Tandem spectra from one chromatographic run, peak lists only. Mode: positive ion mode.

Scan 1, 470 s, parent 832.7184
peakList = [
    (151.0839, 29),
    (265.1695, 30),
    (267.0358, 29),
    (283.2650, 29),
    (301.2228, 33),
    (312.2965, 28),
    (375.2600, 36),
    (407.2999, 33),
    (511.2799, 35),
    (521.3459, 60),
    (523.3615, 58),
    (592.4427, 30),
    (720.3676, 30),
    (815.6105, 100),
    (816.6091, 35),
    (817.6046, 29),
    (830.5271, 35),
    (830.6288, 31)
]

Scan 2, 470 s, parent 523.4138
peakList = [
    (171.1199, 13),
    (203.1763, 15),
    (225.1495, 12),
    (227.1252, 11),
    (228.1278, 13),
    (233.0552, 15),
    (283.1696, 18),
    (309.2706, 13),
    (311.2047, 11),
    (314.2829, 12),
    (337.1032, 12),
    (479.3853, 14),
    (480.3932, 13),
    (485.3688, 33),
    (491.4028, 12),
    (507.4439, 13),
    (509.4025, 14),
    (521.3404, 100)
]

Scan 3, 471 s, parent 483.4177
peakList = [
    (95.0868, 21),
    (107.9664, 22),
    (109.0621, 21),
    (123.1156, 33),
    (141.1099, 23),
    (153.0972, 29),
    (163.0808, 23),
    (189.1124, 37),
    (190.1235, 26),
    (227.1270, 33),
    (239.2390, 21),
    (247.1710, 21),
    (272.6997, 22),
    (340.2685, 20),
    (431.3441, 22),
    (436.3804, 22),
    (480.3426, 27),
    (481.3633, 100)
]

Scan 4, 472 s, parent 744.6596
peakList = [
    (133.0842, 24),
    (134.0896, 9),
    (177.1119, 18),
    (219.1171, 11),
    (221.1404, 10),
    (223.1520, 11),
    (227.1259, 9),
    (265.1688, 16),
    (313.3090, 12),
    (337.0988, 9),
    (357.3378, 12),
    (397.2516, 8),
    (479.2260, 8),
    (504.3136, 9),
    (727.5581, 100),
    (728.5569, 43),
    (730.5518, 9),
    (741.4808, 9)
]

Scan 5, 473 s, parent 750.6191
peakList = [
    (133.0872, 28),
    (219.1190, 29),
    (227.1289, 33),
    (265.1515, 30),
    (271.2110, 40),
    (301.7269, 34),
    (310.2794, 29),
    (337.1024, 33),
    (365.1377, 29),
    (406.3655, 33),
    (421.3469, 46),
    (526.2834, 30),
    (746.5799, 100),
    (747.1185, 38),
    (747.4813, 30),
    (747.5930, 46),
    (748.4539, 29),
    (748.6012, 31)
]

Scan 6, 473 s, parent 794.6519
peakList = [
    (93.0715, 43),
    (107.0881, 41),
    (175.0937, 43),
    (191.1750, 43),
    (205.1936, 48),
    (239.1564, 41),
    (281.1367, 50),
    (305.1593, 45),
    (311.2153, 41),
    (333.9092, 41),
    (377.7292, 41),
    (443.2688, 43),
    (449.3353, 100),
    (489.0168, 43),
    (673.4744, 43),
    (780.6161, 45),
    (790.6212, 66),
    (791.5037, 46)
]

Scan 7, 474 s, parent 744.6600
peakList = [
    (117.0906, 12),
    (133.0853, 36),
    (155.1793, 7),
    (161.1149, 8),
    (177.1121, 20),
    (221.1360, 14),
    (265.1633, 10),
    (269.2787, 9),
    (309.1846, 7),
    (310.1901, 9),
    (313.3108, 13),
    (337.1068, 8),
    (354.2193, 7),
    (357.3364, 24),
    (503.3013, 18),
    (727.5548, 100),
    (728.5612, 59),
    (729.5651, 13)
]

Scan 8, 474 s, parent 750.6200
peakList = [
    (95.0868, 67),
    (117.0889, 50),
    (133.0887, 44),
    (161.1239, 44),
    (197.1257, 46),
    (221.1360, 44),
    (240.1752, 48),
    (276.2226, 50),
    (337.0703, 52),
    (451.3088, 46),
    (526.3105, 46),
    (565.4380, 63),
    (584.1813, 56),
    (743.0856, 52),
    (746.5885, 67),
    (747.5865, 100),
    (748.5133, 50),
    (748.5553, 54)
]

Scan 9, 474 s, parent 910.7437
peakList = [
    (107.0860, 21),
    (114.9195, 22),
    (133.1036, 21),
    (137.0924, 27),
    (141.1070, 22),
    (173.0971, 25),
    (201.1182, 24),
    (233.1584, 22),
    (261.1872, 24),
    (273.1956, 22),
    (414.2795, 22),
    (495.3643, 33),
    (659.4866, 25),
    (891.6474, 25),
    (906.7017, 100),
    (907.6938, 65),
    (908.5143, 22),
    (908.7045, 22)
]

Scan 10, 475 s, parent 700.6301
peakList = [
    (117.0900, 7),
    (133.0852, 33),
    (177.1130, 32),
    (221.1404, 28),
    (265.1664, 6),
    (309.1902, 14),
    (313.3087, 22),
    (314.3126, 5),
    (353.2190, 6),
    (357.3333, 23),
    (416.2583, 5),
    (445.3869, 6),
    (459.2792, 19),
    (639.5016, 5),
    (683.5295, 100),
    (684.5309, 49),
    (685.5291, 16),
    (686.5325, 6)
]

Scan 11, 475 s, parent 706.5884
peakList = [
    (125.0891, 5),
    (149.1011, 6),
    (187.0761, 6),
    (197.1089, 5),
    (243.1021, 5),
    (323.1446, 6),
    (337.0988, 6),
    (363.2440, 5),
    (365.1351, 100),
    (366.1372, 9),
    (367.1421, 9),
    (377.3195, 7),
    (414.3928, 6),
    (545.2902, 5),
    (685.5302, 7),
    (702.5618, 17),
    (703.4492, 5),
    (703.5660, 23)
]

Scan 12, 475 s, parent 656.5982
peakList = [
    (113.1297, 6),
    (117.0946, 6),
    (133.0859, 20),
    (177.1133, 12),
    (225.2547, 6),
    (265.1684, 6),
    (269.2791, 17),
    (309.1935, 6),
    (309.2819, 5),
    (313.3074, 8),
    (357.3339, 7),
    (415.2548, 18),
    (416.2536, 7),
    (639.5054, 100),
    (640.5084, 37),
    (641.5105, 14),
    (653.4324, 7),
    (654.4456, 6)
]

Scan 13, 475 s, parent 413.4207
peakList = [
    (91.0531, 16),
    (95.0854, 9),
    (105.0689, 14),
    (107.0839, 10),
    (119.0853, 12),
    (121.1049, 11),
    (131.0854, 11),
    (133.1020, 10),
    (159.1175, 19),
    (177.1305, 10),
    (185.1367, 9),
    (201.1651, 16),
    (215.1828, 12),
    (227.1797, 9),
    (233.2270, 8),
    (395.3667, 100),
    (396.3657, 31),
    (411.3580, 41)
]

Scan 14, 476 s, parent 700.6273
peakList = [
    (98.9882, 12),
    (133.0871, 23),
    (177.1124, 31),
    (221.1398, 19),
    (245.1432, 15),
    (269.7133, 12),
    (283.2667, 21),
    (313.3077, 13),
    (314.3122, 22),
    (337.1062, 17),
    (357.3297, 23),
    (365.7800, 14),
    (397.2386, 14),
    (542.4512, 21),
    (595.4830, 16),
    (683.5305, 100),
    (684.5375, 43),
    (698.4858, 23)
]

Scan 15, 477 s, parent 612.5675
peakList = [
    (133.0858, 16),
    (177.1118, 17),
    (221.1384, 7),
    (225.2596, 4),
    (265.1621, 10),
    (269.2848, 4),
    (309.1968, 4),
    (313.3081, 12),
    (314.3129, 6),
    (327.2039, 3),
    (353.2159, 4),
    (357.3365, 9),
    (371.2289, 16),
    (445.3891, 3),
    (507.4390, 3),
    (595.4785, 100),
    (596.4803, 38),
    (597.4864, 8)
]

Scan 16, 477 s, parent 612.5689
peakList = [
    (133.0859, 16),
    (177.1127, 11),
    (221.1385, 8),
    (265.1633, 4),
    (269.2849, 4),
    (313.3097, 8),
    (357.3346, 8),
    (371.2265, 18),
    (372.2292, 4),
    (551.4471, 3),
    (595.4774, 100),
    (596.4805, 37),
    (597.4819, 7)
]

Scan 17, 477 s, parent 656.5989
peakList = [
    (117.0880, 5),
    (133.0859, 22),
    (177.1121, 18),
    (221.1369, 16),
    (225.2539, 5),
    (265.1637, 8),
    (309.1869, 8),
    (310.2012, 5),
    (313.3102, 22),
    (353.2100, 6),
    (357.3329, 17),
    (415.2517, 10),
    (416.2573, 5),
    (552.4621, 5),
    (623.4478, 6),
    (639.5010, 100),
    (640.5060, 39),
    (641.5090, 11)
]

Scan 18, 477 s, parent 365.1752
peakList = [
    (95.0868, 30),
    (105.0680, 72),
    (117.0717, 40),
    (131.0861, 68),
    (145.1024, 100),
    (147.1154, 53),
    (159.1183, 77),
    (160.1160, 32),
    (163.1478, 31),
    (173.1321, 40),
    (241.1952, 39),
    (243.1008, 49),
    (247.2399, 56),
    (255.2071, 45),
    (256.2112, 35),
    (259.2409, 43),
    (261.2643, 34),
    (301.2906, 35)
]

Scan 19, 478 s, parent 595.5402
peakList = [
    (102.0642, 15),
    (111.1170, 23),
    (117.0934, 15),
    (133.0855, 85),
    (135.0998, 14),
    (177.1118, 63),
    (221.1397, 58),
    (225.2608, 19),
    (227.1738, 14),
    (265.1626, 18),
    (269.2864, 16),
    (283.1840, 21),
    (313.3106, 57),
    (314.3158, 24),
    (357.3381, 36),
    (371.2279, 100),
    (419.3759, 16),
    (593.4645, 15)
]

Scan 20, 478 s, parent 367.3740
peakList = [
    (109.0992, 5),
    (111.1164, 5),
    (117.0700, 5),
    (121.1008, 5),
    (125.1308, 6),
    (133.1000, 22),
    (145.0992, 17),
    (146.1033, 5),
    (147.1167, 10),
    (159.1175, 7),
    (173.1275, 7),
    (205.1928, 9),
    (219.2081, 6),
    (241.1951, 8),
    (243.0983, 6),
    (247.2391, 11),
    (287.2715, 5),
    (365.1359, 100)
]

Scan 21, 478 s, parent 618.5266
peakList = [
    (134.0918, 33),
    (141.1114, 33),
    (165.0852, 37),
    (213.1588, 31),
    (229.1379, 39),
    (269.2498, 37),
    (307.1909, 37),
    (313.2987, 33),
    (320.6689, 31),
    (346.2285, 31),
    (376.3237, 33),
    (411.3304, 36),
    (534.4429, 40),
    (598.5415, 33),
    (615.5139, 100),
    (615.9398, 37),
    (616.5156, 83),
    (616.5572, 67)
]

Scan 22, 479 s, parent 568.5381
peakList = [
    (133.0862, 9),
    (177.1126, 9),
    (221.1392, 5),
    (313.3109, 10),
    (327.2014, 16),
    (357.3355, 6),
    (551.4521, 100),
    (552.4544, 28),
    (553.4567, 5)
]

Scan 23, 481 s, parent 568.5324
peakList = [
    (133.0868, 19),
    (155.1805, 3),
    (177.1124, 8),
    (221.1372, 6),
    (225.2554, 5),
    (265.1653, 4),
    (269.2870, 6),
    (270.2885, 3),
    (283.1814, 5),
    (313.3084, 11),
    (327.2018, 17),
    (328.2035, 6),
    (357.3387, 7),
    (507.4313, 4),
    (551.4518, 100),
    (552.4543, 27),
    (553.4522, 7),
    (554.4585, 3)
]

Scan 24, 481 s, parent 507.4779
peakList = [
    (117.0895, 25),
    (125.1351, 16),
    (133.0860, 89),
    (141.1614, 16),
    (177.1127, 50),
    (195.1193, 25),
    (221.1406, 24),
    (225.2575, 32),
    (239.1471, 20),
    (269.2794, 17),
    (270.2870, 16),
    (283.1764, 100),
    (284.1774, 16),
    (313.3091, 41),
    (357.3376, 22),
    (419.3768, 16),
    (427.3387, 36),
    (428.3412, 20)
]

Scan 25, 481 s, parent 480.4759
peakList = [
    (133.0854, 13),
    (177.1115, 10),
    (221.1402, 3),
    (239.1492, 26),
    (240.1492, 4),
    (313.3109, 8),
    (357.3372, 4),
    (463.3998, 100),
    (464.4028, 30),
    (465.4046, 7)
]

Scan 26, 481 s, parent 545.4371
peakList = [
    (189.0832, 51),
    (204.0105, 51),
    (255.2321, 100),
    (264.1876, 77),
    (271.1848, 51),
    (293.1985, 67),
    (293.2326, 64),
    (298.2823, 97),
    (299.2007, 59),
    (299.2625, 56),
    (313.2751, 56),
    (315.2217, 64),
    (337.1092, 95),
    (465.1972, 54),
    (503.2106, 62),
    (507.3806, 51),
    (530.3967, 100),
    (543.3611, 97)
]

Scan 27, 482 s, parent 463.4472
peakList = [
    (125.1337, 5),
    (127.1525, 7),
    (133.0865, 68),
    (134.0880, 9),
    (151.0975, 8),
    (155.1785, 6),
    (167.1803, 5),
    (177.1128, 26),
    (195.1209, 7),
    (196.1294, 5),
    (221.1374, 6),
    (225.2590, 7),
    (239.1488, 100),
    (240.1524, 10),
    (289.2220, 6),
    (313.3064, 18),
    (314.3160, 6),
    (419.3720, 6)
]

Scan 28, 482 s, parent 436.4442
peakList = [
    (133.0855, 11),
    (177.1119, 8),
    (195.1227, 34),
    (196.1256, 5),
    (313.3111, 4),
    (419.3737, 100),
    (420.3767, 21),
    (421.3799, 4)
]

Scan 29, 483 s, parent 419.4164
peakList = [
    (111.1170, 5),
    (133.0855, 37),
    (134.0911, 8),
    (141.1639, 6),
    (151.0948, 6),
    (155.1803, 5),
    (177.1122, 17),
    (178.1184, 4),
    (195.0377, 4),
    (195.1230, 100),
    (196.1236, 12),
    (225.2593, 7),
    (226.2637, 3),
    (269.2863, 4),
    (313.3068, 8),
    (314.3011, 3),
    (375.3521, 5)
]

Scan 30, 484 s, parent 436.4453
peakList = [
    (133.0858, 12),
    (151.0951, 3),
    (177.1119, 8),
    (195.1229, 32),
    (196.1248, 4),
    (313.3094, 4),
    (419.3730, 100),
    (420.3764, 21),
    (421.3787, 5)
]

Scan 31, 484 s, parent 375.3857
peakList = [
    (107.0693, 14),
    (111.1191, 5),
    (125.1359, 4),
    (126.1365, 5),
    (127.1472, 7),
    (132.8652, 6),
    (133.0856, 15),
    (134.0892, 10),
    (135.0953, 5),
    (151.0966, 100),
    (152.0998, 13),
    (168.0878, 5),
    (183.2155, 5),
    (199.0006, 6),
    (206.1402, 5),
    (225.1614, 5),
    (225.2626, 8),
    (333.2011, 5)
]

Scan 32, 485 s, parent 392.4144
peakList = [
    (111.1156, 4),
    (127.1483, 4),
    (132.0801, 3),
    (133.0869, 23),
    (134.0883, 3),
    (141.1613, 4),
    (151.0964, 97),
    (152.0970, 6),
    (179.0969, 3),
    (187.1495, 4),
    (195.1236, 5),
    (225.2583, 8),
    (307.1978, 3),
    (313.3112, 8),
    (314.3158, 4),
    (375.3463, 100),
    (376.3485, 27),
    (377.3509, 4)
]

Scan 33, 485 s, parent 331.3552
peakList = [
    (99.1148, 5),
    (105.0335, 31),
    (106.0351, 5),
    (107.0699, 36),
    (112.9204, 4),
    (113.1318, 5),
    (125.1313, 5),
    (149.0599, 100),
    (150.0618, 19),
    (151.0668, 5),
    (155.1767, 4),
    (221.1101, 4),
    (263.1638, 4),
    (295.1844, 5)
]

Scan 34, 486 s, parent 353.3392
peakList = [
    (113.0747, 31),
    (119.8785, 28),
    (125.1313, 32),
    (176.9665, 27),
    (233.1461, 24),
    (273.2513, 27),
    (279.2493, 27),
    (307.2600, 78),
    (307.8882, 24),
    (310.1286, 35),
    (313.2917, 37),
    (314.2795, 21),
    (314.3059, 29),
    (331.3032, 100),
    (332.3096, 24),
    (351.2233, 26)
]

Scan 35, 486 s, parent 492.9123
peakList = [
    (115.1098, 26),
    (117.0921, 28),
    (173.1536, 49),
    (174.1596, 20),
    (214.1541, 44),
    (231.1949, 26),
    (243.1744, 19),
    (251.1904, 19),
    (272.6992, 18),
    (289.2415, 32),
    (481.8690, 37),
    (482.3723, 38),
    (482.8706, 33),
    (484.3469, 100),
    (484.8538, 52),
    (485.3508, 26),
    (490.8795, 18),
    (491.3808, 30)
]

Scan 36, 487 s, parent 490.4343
peakList = [
    (115.1102, 44),
    (117.0904, 24),
    (173.1514, 77),
    (231.2002, 22),
    (233.1720, 24),
    (234.1814, 20),
    (243.1780, 19),
    (272.1939, 17),
    (298.7423, 49),
    (301.2207, 18),
    (327.7612, 18),
    (429.2814, 20),
    (481.8687, 100),
    (482.3746, 71),
    (482.8742, 26),
    (484.3496, 51),
    (484.8468, 38),
    (485.3524, 25)
]

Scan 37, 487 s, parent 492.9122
peakList = [
    (115.1127, 34),
    (117.0902, 20),
    (173.1530, 70),
    (231.1963, 36),
    (233.1723, 24),
    (243.1769, 40),
    (272.1963, 21),
    (298.7389, 23),
    (327.7574, 20),
    (449.3873, 18),
    (481.8711, 100),
    (482.3721, 54),
    (482.8749, 39),
    (484.3461, 99),
    (484.8444, 38),
    (485.3600, 20),
    (490.3804, 28),
    (490.8802, 22)
]

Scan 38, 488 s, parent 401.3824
peakList = [
    (95.0876, 74),
    (105.0703, 62),
    (109.1050, 48),
    (128.0643, 43),
    (132.0871, 59),
    (142.0794, 52),
    (161.0911, 43),
    (175.1087, 76),
    (193.1595, 53),
    (217.1532, 41),
    (217.2130, 41),
    (223.1609, 43),
    (229.1926, 47),
    (241.1962, 43),
    (291.2662, 100),
    (383.3323, 71),
    (385.3584, 50),
    (399.3191, 59)
]

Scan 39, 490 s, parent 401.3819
peakList = [
    (95.0867, 28),
    (105.0680, 41),
    (133.1037, 35),
    (135.1137, 32),
    (153.0872, 29),
    (159.0785, 29),
    (159.1166, 34),
    (189.1677, 31),
    (201.1774, 32),
    (257.2336, 30),
    (291.2622, 38),
    (341.7258, 30),
    (365.3111, 43),
    (381.3552, 51),
    (382.3601, 51),
    (383.3268, 31),
    (399.3181, 31),
    (399.3622, 100)
]

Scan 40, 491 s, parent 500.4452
peakList = [
    (97.0688, 8),
    (107.0860, 12),
    (111.0875, 7),
    (170.8624, 8),
    (210.1244, 9),
    (215.1110, 8),
    (228.1216, 7),
    (259.2050, 9),
    (261.1453, 8),
    (313.2739, 7),
    (401.3545, 7),
    (457.3776, 8),
    (463.9496, 7),
    (465.3546, 100),
    (466.3584, 32),
    (467.3563, 8),
    (497.3503, 9),
    (498.7730, 8)
]

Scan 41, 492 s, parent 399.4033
peakList = [
    (105.0677, 17),
    (128.0576, 12),
    (129.0681, 20),
    (130.0760, 10),
    (131.0844, 11),
    (144.0905, 16),
    (145.1016, 14),
    (147.1157, 15),
    (159.1183, 33),
    (161.1306, 17),
    (173.1304, 32),
    (187.1496, 15),
    (191.1440, 12),
    (241.1945, 13),
    (273.2199, 16),
    (381.3483, 100),
    (382.3595, 14),
    (397.3403, 15)
]

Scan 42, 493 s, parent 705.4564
peakList = [
    (163.0866, 7),
    (163.1163, 7),
    (211.1056, 7),
    (227.1258, 13),
    (239.0931, 8),
    (323.0696, 8),
    (343.1905, 7),
    (365.1351, 100),
    (366.1372, 20),
    (417.2473, 7),
    (436.3884, 7),
    (447.1074, 8),
    (541.3947, 9),
    (585.4322, 11),
    (586.4353, 14),
    (605.4598, 9),
    (702.6221, 9),
    (703.5031, 7)
]

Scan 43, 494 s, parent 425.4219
peakList = [
    (105.0701, 72),
    (107.0839, 31),
    (109.1011, 29),
    (149.1332, 49),
    (189.1613, 41),
    (191.1788, 43),
    (205.1953, 100),
    (207.1757, 33),
    (217.1926, 57),
    (231.2122, 39),
    (245.2267, 89),
    (271.2430, 47),
    (341.1967, 57),
    (360.2189, 40),
    (377.2178, 35),
    (407.3640, 68),
    (408.3741, 30),
    (423.3235, 71)
]

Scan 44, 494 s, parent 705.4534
peakList = [
    (174.9831, 11),
    (195.0571, 18),
    (199.1268, 12),
    (225.1524, 17),
    (237.0654, 18),
    (239.1594, 11),
    (291.7193, 11),
    (309.2833, 11),
    (365.1363, 100),
    (366.1375, 21),
    (405.3021, 13),
    (582.8558, 11),
    (585.4259, 57),
    (586.4404, 16),
    (617.3400, 12),
    (702.5501, 12),
    (702.6278, 15),
    (703.4520, 31)
]

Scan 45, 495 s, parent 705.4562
peakList = [
    (163.0775, 13),
    (164.0878, 8),
    (168.0336, 7),
    (217.0924, 7),
    (283.2576, 9),
    (309.2790, 10),
    (314.2673, 7),
    (337.1102, 8),
    (357.2081, 7),
    (365.1372, 100),
    (365.1887, 7),
    (366.1392, 45),
    (367.1299, 9),
    (585.4296, 25),
    (586.4371, 19),
    (604.4493, 8),
    (685.5245, 13),
    (687.4449, 7)
]

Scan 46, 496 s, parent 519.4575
peakList = [
    (115.1105, 20),
    (117.0913, 19),
    (173.1532, 44),
    (231.1920, 17),
    (243.1733, 13),
    (269.7178, 12),
    (270.7029, 13),
    (272.1954, 11),
    (301.2193, 9),
    (311.2943, 23),
    (328.7770, 9),
    (356.7802, 23),
    (415.3168, 12),
    (510.8870, 100),
    (511.3887, 36),
    (511.8896, 15),
    (513.3759, 27),
    (513.8698, 38)
]

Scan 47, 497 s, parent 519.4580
peakList = [
    (115.1106, 16),
    (116.1157, 8),
    (117.0919, 11),
    (173.1532, 35),
    (214.1518, 12),
    (231.1947, 11),
    (233.1750, 7),
    (241.1974, 8),
    (243.1750, 12),
    (269.7203, 11),
    (289.2398, 9),
    (298.7402, 13),
    (299.2424, 8),
    (510.8921, 100),
    (511.3935, 48),
    (511.8935, 27),
    (513.3668, 39),
    (513.8742, 20)
]

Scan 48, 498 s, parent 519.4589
peakList = [
    (115.1104, 21),
    (117.0915, 10),
    (173.1524, 30),
    (214.1565, 13),
    (231.1935, 12),
    (233.1720, 6),
    (243.1737, 10),
    (269.7193, 16),
    (272.1969, 7),
    (298.7389, 11),
    (301.2138, 7),
    (510.8916, 100),
    (511.3932, 53),
    (511.8966, 15),
    (512.3945, 8),
    (513.3663, 29),
    (513.8730, 26),
    (514.3690, 9)
]

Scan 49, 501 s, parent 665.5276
peakList = [
    (95.0848, 56),
    (124.1192, 54),
    (147.0855, 61),
    (159.0835, 68),
    (172.1045, 56),
    (186.1608, 54),
    (212.1034, 59),
    (242.2225, 61),
    (253.1997, 66),
    (265.2744, 59),
    (267.2080, 61),
    (311.2573, 56),
    (377.3505, 59),
    (405.8164, 73),
    (484.3567, 61),
    (599.4312, 93),
    (663.4724, 100),
    (663.5521, 78)
]

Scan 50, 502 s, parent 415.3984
peakList = [
    (91.0530, 79),
    (94.0388, 79),
    (96.9963, 82),
    (100.0732, 96),
    (105.0342, 93),
    (105.0689, 75),
    (107.0531, 89),
    (109.0995, 68),
    (123.1177, 75),
    (184.1235, 75),
    (187.1510, 79),
    (221.2313, 82),
    (241.1590, 82),
    (267.0584, 100),
    (379.2763, 82),
    (396.9372, 75),
    (397.3517, 100),
    (412.8722, 71)
]

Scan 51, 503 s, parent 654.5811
peakList = [
    (107.0839, 18),
    (123.0427, 12),
    (211.1142, 11),
    (217.0811, 9),
    (237.2199, 10),
    (261.1110, 10),
    (267.1592, 10),
    (277.1700, 9),
    (313.3047, 14),
    (336.1071, 13),
    (337.1042, 100),
    (338.1076, 33),
    (339.1057, 12),
    (430.2749, 10),
    (505.3757, 11),
    (511.4100, 10),
    (621.4723, 10),
    (637.4926, 10)
]

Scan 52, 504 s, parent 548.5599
peakList = [
    (97.1021, 20),
    (107.0818, 18),
    (109.1016, 21),
    (121.1030, 19),
    (142.0747, 19),
    (151.1108, 24),
    (156.1754, 21),
    (173.1495, 19),
    (177.1274, 20),
    (179.1103, 19),
    (242.1699, 19),
    (272.2040, 23),
    (277.2194, 30),
    (282.2826, 26),
    (295.2300, 31),
    (300.2823, 100),
    (301.2925, 29),
    (542.0128, 19)
]

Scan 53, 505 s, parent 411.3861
peakList = [
    (135.1162, 66),
    (187.1525, 59),
    (203.1779, 69),
    (221.1577, 59),
    (221.2257, 72),
    (258.1916, 72),
    (391.4112, 72),
    (393.3323, 56),
    (394.3473, 69),
    (397.2587, 62),
    (408.3633, 62),
    (409.3152, 100)
]

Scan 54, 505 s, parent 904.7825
peakList = [
    (181.1920, 41),
    (185.1261, 41),
    (187.0763, 43),
    (189.1215, 39),
    (221.1399, 39),
    (242.8482, 41),
    (250.2283, 48),
    (263.1125, 43),
    (283.2043, 41),
    (309.1879, 44),
    (365.1403, 48),
    (371.2269, 44),
    (563.4498, 46),
    (565.3345, 43),
    (887.6572, 87),
    (901.6395, 59),
    (901.7100, 100),
    (902.6038, 63)
]

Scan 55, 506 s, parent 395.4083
peakList = [
    (105.0699, 54),
    (119.0860, 48),
    (131.0829, 40),
    (133.1014, 56),
    (145.1014, 100),
    (147.1152, 56),
    (157.1022, 30),
    (159.1163, 43),
    (161.1322, 27),
    (163.1494, 32),
    (174.1373, 33),
    (183.0434, 26),
    (201.1579, 43),
    (203.1773, 39),
    (213.1618, 27),
    (241.1930, 44),
    (255.2108, 34),
    (283.2979, 27)
]

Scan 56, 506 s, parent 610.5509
peakList = [
    (95.0462, 51),
    (107.0852, 56),
    (149.0842, 70),
    (151.0938, 51),
    (153.0898, 53),
    (173.1129, 88),
    (186.1233, 58),
    (201.1353, 58),
    (280.2617, 60),
    (281.2501, 84),
    (295.2295, 84),
    (312.2510, 56),
    (369.2143, 56),
    (397.3695, 56),
    (407.3582, 100),
    (573.4883, 58),
    (607.3251, 53),
    (608.3723, 53)
]

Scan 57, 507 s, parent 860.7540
peakList = [
    (93.0734, 55),
    (117.0954, 61),
    (133.0853, 63),
    (187.1714, 58),
    (204.1497, 58),
    (213.1154, 58),
    (225.1555, 55),
    (249.1035, 63),
    (351.1781, 68),
    (371.2367, 68),
    (477.3657, 84),
    (519.3529, 55),
    (525.4400, 63),
    (603.3284, 55),
    (647.5726, 55),
    (671.4688, 55),
    (843.6339, 100),
    (857.5831, 87)
]

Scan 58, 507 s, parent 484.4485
peakList = [
    (95.0888, 9),
    (99.0522, 9),
    (102.0602, 7),
    (111.0877, 8),
    (113.1383, 11),
    (119.0507, 8),
    (129.0547, 14),
    (133.1021, 14),
    (139.0339, 8),
    (141.1159, 9),
    (147.0639, 8),
    (175.1124, 22),
    (178.1165, 8),
    (193.1204, 29),
    (211.1326, 100),
    (212.1341, 13),
    (213.1435, 7),
    (338.3457, 8)
]

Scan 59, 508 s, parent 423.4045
peakList = [
    (95.0860, 12),
    (107.0852, 25),
    (109.1021, 13),
    (121.1014, 17),
    (133.1013, 15),
    (159.1165, 13),
    (175.1502, 13),
    (203.1787, 15),
    (205.1645, 21),
    (217.1914, 16),
    (219.1759, 45),
    (231.1709, 14),
    (259.1986, 15),
    (327.2685, 100),
    (328.2730, 16),
    (339.2664, 40),
    (340.2669, 15),
    (405.3495, 18)
]

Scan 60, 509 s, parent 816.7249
peakList = [
    (133.1002, 41),
    (175.1332, 36),
    (286.0051, 38),
    (361.0309, 44),
    (365.1280, 48),
    (413.2562, 36),
    (424.2461, 36),
    (477.3518, 100),
    (479.3481, 36),
    (548.3407, 36),
    (563.4543, 36),
    (620.5430, 39),
    (755.5336, 38),
    (799.4218, 36),
    (799.6230, 67),
    (800.6256, 62),
    (801.6102, 44),
    (814.6207, 48)
]

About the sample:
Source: Homo sapiens
Instrument: maXis
Study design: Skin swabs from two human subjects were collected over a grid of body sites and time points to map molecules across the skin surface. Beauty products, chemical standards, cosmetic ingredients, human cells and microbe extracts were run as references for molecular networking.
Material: skin swab
Title: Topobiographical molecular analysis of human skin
